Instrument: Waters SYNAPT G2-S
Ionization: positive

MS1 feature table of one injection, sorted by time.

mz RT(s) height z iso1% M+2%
68.983 269 4.1e2 - - -
194.118 269 3.6e2 - - -
235.168 270 4.2e2 - - -
177.128 270 4.0e2 - - -
279.092 270 3.7e2 - - -
171.149 271 5.1e2 - - -
110.008 271 5.6e2 - - -
125.987 272 4.2e2 - - -
235.169 273 3.9e2 - - -
357.213 273 3.6e2 - - -
236.168 274 4.2e2 - - -
194.118 276 4.1e2 - - -
209.191 277 4.5e2 - - -
279.094 277 3.6e2 - - -
194.118 277 4.4e2 - - -
279.090 282 3.5e2 - - -
236.168 283 4.5e2 - - -
235.169 283 5.6e2 - - -
110.009 284 8.5e2 - - -
163.039 284 6.2e2 - - -
171.149 285 4.7e2 - - -
136.062 286 3.5e2 - - -
149.024 286 9.6e2 - - -
235.169 287 4.7e2 - - -
235.171 289 3.5e2 - - -
236.168 290 4.4e2 - - -
217.104 290 3.8e2 - - -
214.917 290 3.6e2 - - -
163.039 291 6.4e2 - - -
194.119 292 3.7e2 - - -
110.010 294 6.1e2 - - -
236.165 295 3.8e2 - - -
194.117 296 4.5e2 - - -
171.149 297 4.7e2 - - -
214.917 297 3.8e2 - - -
198.939 301 5.6e2 - - -
68.983 302 3.5e2 - - -
236.167 303 6.0e2 - - -
161.096 307 3.5e2 - - -
110.009 308 8.9e2 - - -
171.150 310 4.7e2 - - -
198.940 310 4.3e2 - - -
235.168 311 5.4e2 - - -
125.987 311 4.5e2 - - -
66.020 312 3.6e2 - - -
111.010 314 3.6e2 - - -
194.118 314 4.3e2 - - -
171.150 315 5.1e2 - - -
235.169 315 4.1e2 - - -
125.986 316 4.4e2 - - -
163.039 316 6.0e2 - - -
198.940 317 3.9e2 - - -
171.149 318 6.2e2 - - -
236.167 323 3.9e2 - - -
236.168 327 3.7e2 - - -
194.118 328 3.7e2 - - -
217.105 329 3.5e2 - - -
198.941 335 4.8e2 - - -
171.146 336 3.6e2 - - -
163.039 337 8.7e2 - - -
171.147 338 3.9e2 - - -
198.939 339 6.3e2 - - -
194.117 340 3.7e2 - - -
235.169 340 4.4e2 - - -
171.149 340 5.2e2 - - -
214.918 341 4.0e2 - - -
279.091 342 3.7e2 - - -
279.094 349 4.4e2 - - -
235.171 354 3.9e2 - - -
110.010 354 5.0e2 - - -
198.941 356 4.0e2 - - -
235.169 357 3.9e2 - - -
198.940 363 3.5e2 - - -
110.009 363 6.4e2 - - -
214.915 363 3.5e2 - - -
110.009 369 6.4e2 - - -
171.151 371 6.2e2 - - -
68.983 371 3.8e2 - - -
235.170 373 4.8e2 - - -
236.170 374 4.5e2 - - -
171.149 376 6.2e2 - - -
194.117 377 4.2e2 - - -
235.168 377 4.7e2 - - -
110.009 380 6.4e2 - - -
194.118 381 4.4e2 - - -
163.039 383 5.6e2 - - -
198.940 383 4.8e2 - - -
161.096 384 3.5e2 - - -
123.080 387 3.5e2 - - -
235.169 391 4.4e2 - - -
198.940 394 6.1e2 - - -
163.039 394 6.0e2 - - -
236.168 396 4.3e2 - - -
110.009 397 6.7e2 - - -
194.119 399 3.5e2 - - -
171.149 399 4.4e2 - - -
214.918 400 3.9e2 - - -
163.039 402 5.5e2 - - -
194.119 402 4.2e2 - - -
236.169 406 4.2e2 - - -
